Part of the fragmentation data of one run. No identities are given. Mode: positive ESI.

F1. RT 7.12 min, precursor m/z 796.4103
strong (>30%): 143.0182 282.2779 329.2139
medium (5-30%): 109.0999 129.9876 143.0387 145.0142 167.1445 216.9237 240.2363 265.2433 331.2777 450.7979 536.4025

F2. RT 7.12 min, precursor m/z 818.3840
strong (>30%): 537.3922 538.3991
medium (5-30%): 214.2295 215.9165 305.1353 396.0544 415.3717 519.5056 534.8824 536.2735 537.5244 539.1718 539.3920 815.5138

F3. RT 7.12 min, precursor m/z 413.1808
strong (>30%): 133.1012 182.9046 188.2374 194.9202 252.8669 327.1214 363.8275 369.2267 371.1720 371.2410 383.2434 385.1667 402.9243 411.0388

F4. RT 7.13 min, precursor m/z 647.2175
strong (>30%): 121.0134 122.0108 122.9580 147.1139 153.0060 174.9424 258.1510 259.8968 270.9334 374.2998 537.3986 537.4402 632.4539 640.9510

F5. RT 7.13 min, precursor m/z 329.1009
strong (>30%): 98.9750 162.9356 164.9518 180.9449 190.9642 205.9648 210.9764 220.9730 222.9924 224.9877 231.0085 240.2733 245.0135 263.0280

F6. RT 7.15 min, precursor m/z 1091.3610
strong (>30%): 577.3325 579.3368
medium (5-30%): 234.8526 240.9606 381.0602 409.1502 410.2517 411.1424 505.0363 533.0444 543.1110 578.3407 580.3348 581.3356

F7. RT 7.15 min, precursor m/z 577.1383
strong (>30%): 168.9451 170.9273 180.9367 240.9560 242.9616 258.9635 393.6612 411.1592 522.2120 573.5270 575.4198
medium (5-30%): 149.0293 222.9496 341.7369

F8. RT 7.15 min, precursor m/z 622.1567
strong (>30%): 168.9351 177.1498 208.9516 240.9606 242.9585 409.1498 410.0945 468.9010 537.3937 538.3840 578.3359 579.3182 615.8460 619.3032

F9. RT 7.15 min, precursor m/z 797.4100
strong (>30%): 143.0193 144.0185 145.0138 182.8236 211.1120 282.9185 294.3672 392.0557 428.7493 459.2763 544.3734 544.8750 607.2623 795.5455

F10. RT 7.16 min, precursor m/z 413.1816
strong (>30%): 115.0686 224.7937 241.2704 267.9047 314.1034 355.1741 372.1537 375.2509 378.4112 382.1760 386.0650 393.7638 397.1636 410.4694

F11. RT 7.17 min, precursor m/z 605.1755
strong (>30%): 537.3905 538.3976
medium (5-30%): 147.1040 167.0362 180.9393 252.8665 291.6825 331.1033 369.2053 454.1120 538.0208 539.3859 551.5760 603.4025

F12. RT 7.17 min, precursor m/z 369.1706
strong (>30%): 122.1074 194.0539 203.0131 237.2376 258.0963 324.3120 345.8922 365.8836
medium (5-30%): 215.1273

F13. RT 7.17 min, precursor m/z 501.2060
strong (>30%): 123.1123 252.8759 305.1522 334.2688 425.1590 452.2520 463.1822 499.2785
medium (5-30%): 206.2102 315.0812 352.1574 497.2127 499.3674

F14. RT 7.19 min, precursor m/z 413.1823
strong (>30%): 172.1160 237.0600 255.9076 335.3871 370.4090 371.1601
medium (5-30%): 259.8099 364.9973

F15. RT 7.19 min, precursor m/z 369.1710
strong (>30%): 181.0947 244.8793 267.0228 327.2290 365.8534

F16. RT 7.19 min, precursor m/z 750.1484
strong (>30%): 693.3380 709.3751 710.3820 711.3740
medium (5-30%): 138.1373 158.9589 240.9491 338.9319 386.7655 631.4254 690.4702 693.3455 694.3478 695.3430

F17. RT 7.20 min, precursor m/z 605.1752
strong (>30%): 537.3968 538.3923
medium (5-30%): 129.9807 167.1083 184.1042 203.1012 222.9951 234.9503 361.0914 536.0609 536.1854 538.4346 539.3892 603.3910

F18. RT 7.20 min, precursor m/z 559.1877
strong (>30%): 122.0019 310.3196 371.2253 385.2093 459.3141 464.4641 475.8612 491.2310 514.3962 523.6732 543.4267 547.2285 556.3872 557.4431

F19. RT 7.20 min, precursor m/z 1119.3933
strong (>30%): 537.3922 538.3919
medium (5-30%): 116.0550 261.7286 276.0876 321.1407 464.1896 466.8176 502.1914 534.4079 536.2499 539.3860 573.1588 954.6852

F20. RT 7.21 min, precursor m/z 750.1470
strong (>30%): 709.3743 710.3825 711.3779
medium (5-30%): 283.9913 288.2939 331.1548 414.4800 574.3705 579.3180 631.3885 684.9962 693.3545 696.3664 712.3798

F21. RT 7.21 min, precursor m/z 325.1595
strong (>30%): 114.9258 124.9879 134.0605 134.9514 144.9398 152.9400 152.9990 162.9358 180.9413 190.9396 192.9635 196.9624 222.9806 234.9781

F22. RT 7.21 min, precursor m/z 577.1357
strong (>30%): 123.1214 167.0700 168.9325 186.9482 242.9653 243.9649 249.1431 282.8755 371.2489 385.0810 409.1407 410.1477 411.1436 541.3788

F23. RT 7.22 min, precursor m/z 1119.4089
strong (>30%): 537.3934 538.4001
medium (5-30%): 173.1204 233.0053 234.9598 292.9422 320.8560 350.7739 388.8748 403.9479 473.1034 515.9691 539.3841 676.2782

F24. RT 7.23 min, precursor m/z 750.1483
strong (>30%): 709.3835 710.3837 711.3852
medium (5-30%): 220.9964 328.1081 411.1473 539.3839 559.1416 655.3301 681.1978 694.3636 695.3575 709.5953 712.3832

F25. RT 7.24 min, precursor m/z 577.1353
strong (>30%): 170.9326 198.9503 240.9563 241.9542 262.1699 372.0694 408.2428 409.1400 514.3058 534.3067 575.3049 575.3925
medium (5-30%): 222.9490 411.1554

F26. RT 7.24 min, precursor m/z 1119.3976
strong (>30%): 537.3904 538.3908 539.3924
medium (5-30%): 266.2623 324.9935 458.4146 471.0887 476.0869 518.8566 540.3365 558.7840 596.1025 771.4598 902.9026

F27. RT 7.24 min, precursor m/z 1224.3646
strong (>30%): 409.1448 537.3902 577.3333 578.3381 579.3322 709.3735
medium (5-30%): 233.9142 411.1501 538.3999 539.3868 580.3328 581.3438 710.3910 711.3920

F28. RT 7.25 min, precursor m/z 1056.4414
strong (>30%): 537.3940 538.3979 539.3943
medium (5-30%): 540.3984

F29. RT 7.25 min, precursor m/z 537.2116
strong (>30%): 369.2081
medium (5-30%): 180.2144 216.9808 248.2258 258.8191 277.0603 327.8120 329.9343 334.7963 340.3839 373.2099 383.9246 485.7361 489.2208

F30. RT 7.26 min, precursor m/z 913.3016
strong (>30%): 399.2122 400.2128
medium (5-30%): 129.9850 138.0786 315.3318 340.0021 358.1733 381.6622 401.2101 402.2022 536.3182 538.3979 592.1043 911.5923

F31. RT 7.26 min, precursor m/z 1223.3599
strong (>30%): 409.1305 577.3326 578.3347 579.3280
medium (5-30%): 240.9594 242.9584 537.3838 580.3288 581.3140 581.3491 709.3815 710.3906 711.3447 711.3801

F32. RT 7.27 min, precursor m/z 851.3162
strong (>30%): 128.1085 226.9511 329.2080 362.9350 503.1143 537.3970 539.4015
medium (5-30%): 144.0183 197.9798 293.2990 336.7474 337.0938 676.2502 676.4831

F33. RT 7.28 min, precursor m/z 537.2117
strong (>30%): 230.1307 281.2972 291.9205 299.0157 334.8477 369.2067 396.2876 403.1635 435.8709 457.3582 466.2155 469.3972 478.2997 535.2224

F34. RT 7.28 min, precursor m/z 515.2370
strong (>30%): 115.0212 143.0176
medium (5-30%): 104.9572 105.0010 106.9773 115.0408 117.0176 123.1189 133.0316 144.0222 145.0141 161.0286 162.0301 235.1546

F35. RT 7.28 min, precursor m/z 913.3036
strong (>30%): 399.2097
medium (5-30%): 100.0769 129.9920 173.0231 226.9607 241.1406 243.0739 265.9714 314.1493 316.2694 400.2128 401.2055 402.2249 911.6307

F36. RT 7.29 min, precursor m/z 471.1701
strong (>30%): 112.0506 116.0476 158.9566 162.9307 172.1133 173.1226 174.1008 181.0652 194.9755 217.1198 235.1180 344.2544 389.8047 467.9490

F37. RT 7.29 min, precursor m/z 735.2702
strong (>30%): 137.0191 181.0438 216.9234 219.1864 226.9402 240.8996 250.7631 367.1868 497.2705 537.3925 540.3918 567.2512 732.2684 733.4969

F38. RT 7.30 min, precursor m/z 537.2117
strong (>30%): 130.9674 215.9485 284.7025 338.4083 369.1982 370.2187 371.2151 397.3544 432.3879 457.3521 458.3448 458.8793 507.2397 508.5943

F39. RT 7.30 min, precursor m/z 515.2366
strong (>30%): 143.0167
medium (5-30%): 104.9996 107.0165 115.0209 116.0186 119.0262 133.0307 134.0280 136.9144 142.9886 144.0154 161.0264 164.0302 505.2649

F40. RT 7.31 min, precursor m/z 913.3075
strong (>30%): 399.2071 400.2167 400.2451 537.4043
medium (5-30%): 122.9182 156.1289 158.9693 247.2083 265.9684 302.1595 389.2355 400.1800 597.1237 760.5925

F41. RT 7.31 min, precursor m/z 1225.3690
strong (>30%): 411.1434 537.3939 577.3327 578.3318 579.3313
medium (5-30%): 409.1375 491.8887 578.2227 580.3686 581.3447 709.3839 710.3877 711.3887 716.6591

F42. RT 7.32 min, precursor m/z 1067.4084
strong (>30%): 537.3865 553.2587 553.3721 554.2628 554.3796 555.2710 555.3678
medium (5-30%): 158.9641 288.1987 313.1870 421.6739 459.9668 466.0695 576.2646

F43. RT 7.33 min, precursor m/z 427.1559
strong (>30%): 265.1818 311.2974 312.2684 318.8123 425.2863
medium (5-30%): 189.0217

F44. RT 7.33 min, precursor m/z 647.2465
strong (>30%): 121.0160 137.0098 138.0162 153.0012 190.1727 246.8515 292.0838 311.1404 347.1705 373.0027 377.1231 466.9851 513.2365 521.2800

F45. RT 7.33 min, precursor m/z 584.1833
strong (>30%): 124.0792 144.0734 159.9719 166.0884 283.2592 416.7473 421.2572 502.3647 538.1594 547.5915 569.3198 580.7020 582.3002 582.3771

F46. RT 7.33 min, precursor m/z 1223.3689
strong (>30%): 409.1455 411.1425 537.3907 577.3332 578.3314 579.3336 709.3756
medium (5-30%): 129.9874 242.9582 578.1629 581.3299 711.3641 711.3942 712.3702

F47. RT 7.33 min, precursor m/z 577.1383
strong (>30%): 168.9451 177.1021 184.8877 186.9514 240.9574 343.1143 364.1421 384.6624 392.3079 495.3373 501.3441 510.2605 575.3619 575.4148

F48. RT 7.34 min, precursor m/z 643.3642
strong (>30%): 102.0416 121.0169 123.0063 137.0081 138.9971 152.9949 153.0135 285.2129 373.2872 606.3892 607.3948 607.8951 609.8399 641.4469

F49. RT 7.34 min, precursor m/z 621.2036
strong (>30%): 183.9421 222.9475 224.9430 240.9565 242.9499 409.1407 411.1476 577.3295 579.3361 619.4055 619.4490
medium (5-30%): 171.0418 177.1180 223.0010

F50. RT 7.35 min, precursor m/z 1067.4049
strong (>30%): 537.3924 553.2549 553.3646 554.3674
medium (5-30%): 289.8124 362.9314 538.3928 539.3833 549.3483 552.4127 554.2668 555.2792 555.3702 573.4917

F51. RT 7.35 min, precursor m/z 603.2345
strong (>30%): 537.3926 538.3961
medium (5-30%): 189.1091 214.9579 250.7661 307.8036 342.2925 371.1559 378.6666 412.9891 529.7247 545.3439 601.0540 601.4195

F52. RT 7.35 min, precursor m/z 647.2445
strong (>30%): 121.0080 130.1553 131.0788 154.0047 158.9631 223.0662 230.9948 391.3069 537.4009 538.4047 539.2678 561.3849 591.5139 642.5228

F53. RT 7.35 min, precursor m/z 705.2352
strong (>30%): 237.0168 261.0751 271.8837 320.8551 357.1384 368.1979 371.1406 391.7480 444.8459 537.3848 577.3254 591.3784 608.1205 703.5052

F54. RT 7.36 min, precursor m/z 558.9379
strong (>30%): 129.0564 180.9553 252.8790 267.9893 357.1497 372.3186 413.3006 419.7101 426.2059 427.3160 547.6610 556.0862 556.4288 557.3494

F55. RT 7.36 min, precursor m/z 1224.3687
strong (>30%): 240.9579 577.3356 579.3293
medium (5-30%): 405.0036 409.1383 438.6716 497.3767 578.3405 580.3377 581.3393 709.3799 710.3802 711.3715 712.3776

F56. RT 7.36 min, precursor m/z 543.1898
strong (>30%): 134.9418 162.9269 168.9347 180.9486 182.9608 185.8933 194.9309 200.9482 220.9607 236.9402 252.8708 431.2830 540.4025 540.8461

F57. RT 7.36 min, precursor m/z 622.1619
strong (>30%): 98.1331 155.1702 186.1268 224.9697 240.9573 340.3510 353.8549 410.1628 411.1498 537.3868 538.3853 539.3832 619.4091 619.8973

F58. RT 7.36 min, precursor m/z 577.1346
strong (>30%): 168.9424 170.9298 179.9233 186.9504 196.9507 234.2976 240.9574 329.1107 381.0522 492.2235 503.3199 540.3453 540.8513 549.3204

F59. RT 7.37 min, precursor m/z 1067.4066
strong (>30%): 537.3973 539.3859 553.2487 553.3666 554.3704 555.3730
medium (5-30%): 184.8829 226.9567 266.0612 325.1624 349.9503 420.1351 551.2403 704.1299

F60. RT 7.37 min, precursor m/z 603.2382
strong (>30%): 182.8938 517.3561 537.3914 538.4044
medium (5-30%): 175.0293 246.1550 265.0979 289.8232 372.7227 401.9501 427.9013 518.3766 572.5972 584.9359

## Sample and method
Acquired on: maXis
Sample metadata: run type: standard; extract: methanol; method: Bruker maXis qTOF, C18, positive ESI, data-dependent MS/MS
Study: Pretwick Phytochemical Library (NIH)
